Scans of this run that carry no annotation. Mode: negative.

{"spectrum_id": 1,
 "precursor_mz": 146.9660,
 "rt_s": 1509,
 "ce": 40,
 "mz": [61.9883, 97.1512, 99.7266, 107.2648],
 "ab": [100, 11, 12, 11]}

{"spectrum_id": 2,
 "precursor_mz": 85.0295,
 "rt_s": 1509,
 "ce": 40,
 "mz": [65.0012, 85.0295],
 "ab": [26, 100]}

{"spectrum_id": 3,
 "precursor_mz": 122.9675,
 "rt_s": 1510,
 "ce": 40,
 "mz": [51.4138, 62.6864, 74.7792, 78.9590, 90.0794],
 "ab": [27, 24, 25, 100, 23]}

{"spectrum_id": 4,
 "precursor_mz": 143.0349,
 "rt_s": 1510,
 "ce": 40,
 "mz": [66.2631, 72.0664, 86.4470],
 "ab": [100, 84, 100]}

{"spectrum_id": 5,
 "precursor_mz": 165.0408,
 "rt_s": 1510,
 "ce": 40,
 "mz": [54.0144, 74.9906, 121.0294, 136.0527, 147.8929, 149.0096, 165.0412],
 "ab": [4, 10, 42, 7, 8, 100, 18]}

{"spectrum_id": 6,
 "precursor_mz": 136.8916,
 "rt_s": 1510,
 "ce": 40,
 "mz": [65.0012, 68.9228, 71.0141, 101.9232, 136.8918],
 "ab": [12, 7, 10, 8, 100]}

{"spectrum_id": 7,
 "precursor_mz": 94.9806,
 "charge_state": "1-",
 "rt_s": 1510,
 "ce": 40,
 "mz": [65.0086, 77.9696],
 "ab": [3, 100]}

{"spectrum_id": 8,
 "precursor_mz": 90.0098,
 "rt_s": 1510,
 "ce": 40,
 "mz": [53.8006, 61.6049, 69.9503, 70.6769, 90.0098],
 "ab": [1, 1, 1, 1, 100]}

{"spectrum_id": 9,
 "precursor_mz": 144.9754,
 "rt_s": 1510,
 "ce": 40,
 "mz": [55.1022, 62.2137, 124.2881, 125.5884],
 "ab": [100, 91, 85, 92]}

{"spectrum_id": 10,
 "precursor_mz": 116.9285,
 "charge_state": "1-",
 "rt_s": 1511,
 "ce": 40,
 "mz": [53.7357, 55.3029, 57.7907, 100.9258],
 "ab": [4, 3, 4, 100]}

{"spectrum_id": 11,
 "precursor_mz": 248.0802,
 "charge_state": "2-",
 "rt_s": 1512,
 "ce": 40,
 "mz": [58.7336, 61.9882, 79.9575, 95.9526, 96.8241, 135.7735, 176.9953, 182.3578, 184.0017, 184.5046, 201.1270, 209.4815, 223.3563, 248.0803, 478.5421],
 "ab": [4, 11, 6, 5, 5, 4, 6, 4, 83, 10, 4, 4, 5, 100, 5]}

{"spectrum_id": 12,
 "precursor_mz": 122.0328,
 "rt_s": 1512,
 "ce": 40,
 "mz": [54.9020, 57.6527, 73.3867, 74.7953, 116.0616],
 "ab": [84, 99, 95, 87, 100]}

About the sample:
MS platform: Thermo Q Exactive HF-X Orbitrap
Study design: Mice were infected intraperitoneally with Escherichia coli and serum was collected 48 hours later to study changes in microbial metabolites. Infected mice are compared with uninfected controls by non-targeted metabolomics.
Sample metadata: run type: pooled QC; method: negative ion data-dependent MS/MS; chromatography: HILIC; SeQuant ZIC- pHILIC (150 x 2.1mm,5um); material: Blood (serum)
Data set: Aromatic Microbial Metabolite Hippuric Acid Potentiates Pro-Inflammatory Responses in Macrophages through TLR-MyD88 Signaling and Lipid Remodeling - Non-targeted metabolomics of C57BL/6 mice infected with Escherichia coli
